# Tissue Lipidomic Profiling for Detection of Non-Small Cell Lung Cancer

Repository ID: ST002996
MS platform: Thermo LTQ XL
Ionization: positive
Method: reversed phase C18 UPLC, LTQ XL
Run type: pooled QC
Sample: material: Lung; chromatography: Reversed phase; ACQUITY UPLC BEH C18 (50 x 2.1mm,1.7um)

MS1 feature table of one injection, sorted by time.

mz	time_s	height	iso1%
54.005	608	1.1e4	-
198.992	609	6.6e4	-
70.939	609	3.1e4	-
787.696	609	1.7e4	-
54.010	609	1.6e4	-
60.416	609	1.4e4	-
282.947	609	1.2e4	-
197.124	610	9.8e4	-
659.540	610	2.4e4	-
196.903	610	2.3e4	-
197.205	610	1.9e4	-
190.945	610	1.5e4	-
283.367	610	1.4e4	-
105.041	610	1.3e4	-
198.990	610	5.2e4	-
196.652	610	4.9e4	-
198.983	610	2.5e4	-
197.118	610	2.4e4	-
172.132	610	1.8e4	-
283.853	610	1.7e4	-
53.512	610	1.3e4	-
282.142	610	1.3e4	-
198.988	611	6.0e4	-
808.578	611	3.7e4	-
809.583	611	3.2e4	-
132.101	611	2.0e4	-
70.790	611	1.9e4	-
1229.810	611	1.5e4	-
54.016	611	1.1e4	-
790.608	612	4.9e4	-
786.521	612	4.8e4	-
786.504	612	4.3e4	-
168.122	612	1.2e4	-
786.537	613	6.4e4	-
692.519	613	6.0e4	48
198.986	613	4.6e4	-
787.655	613	3.0e4	-
54.015	613	1.4e4	-
59.062	613	1.4e4	-
764.556	614	2.6e4	-
787.676	614	2.5e4	-
786.717	615	2.7e4	-
429.631	616	3.1e4	-
966.672	616	2.6e4	-
197.203	616	2.0e4	-
241.668	616	1.8e4	-
577.481	616	1.7e4	-
315.648	616	1.7e4	-
198.979	616	1.6e4	-
68.741	616	1.4e4	-
190.949	616	1.3e4	-
320.991	616	1.1e4	-
842.578	617	1.7e4	-
167.012	617	1.3e4	-
78.913	617	1.1e4	-
770.603	617	1.0e4	-
197.126	617	7.4e4	-
824.613	617	2.8e4	-
154.669	617	1.1e4	-
60.411	617	8.4e3	-
123.054	618	1.7e4	-
751.591	618	1.3e4	-
283.951	618	1.3e4	-
283.659	618	1.1e4	-
197.129	619	7.4e4	-
841.574	619	6.2e4	-
198.990	619	5.0e4	-
83.177	619	2.9e4	-
577.495	619	2.5e4	-
197.208	619	1.7e4	-
198.982	619	1.4e4	-
53.519	619	1.0e4	-
79.839	620	8.7e4	-
227.163	620	1.9e4	-
718.560	620	1.6e4	-
810.652	621	4.1e4	54
273.508	621	3.7e4	-
429.636	621	3.5e4	-
618.675	621	1.9e4	-
241.671	621	1.8e4	-
315.651	621	1.6e4	-
88.111	621	1.6e4	-
199.000	621	1.4e4	-
60.418	621	1.2e4	-
703.573	621	1.2e4	-
686.197	622	9.5e4	-
786.566	622	6.0e4	-
768.516	622	3.6e4	50
768.588	622	2.7e4	-
750.539	622	1.3e4	-
84.510	622	1.2e4	-
538.516	622	1.2e4	-
1111.740	622	1.0e4	-
771.560	623	6.4e4	-
688.198	623	1.7e4	-
54.020	623	1.2e4	-
68.743	623	1.1e4	-
809.649	624	8.3e4	-
728.600	624	2.9e4	35
684.552	624	1.7e4	-
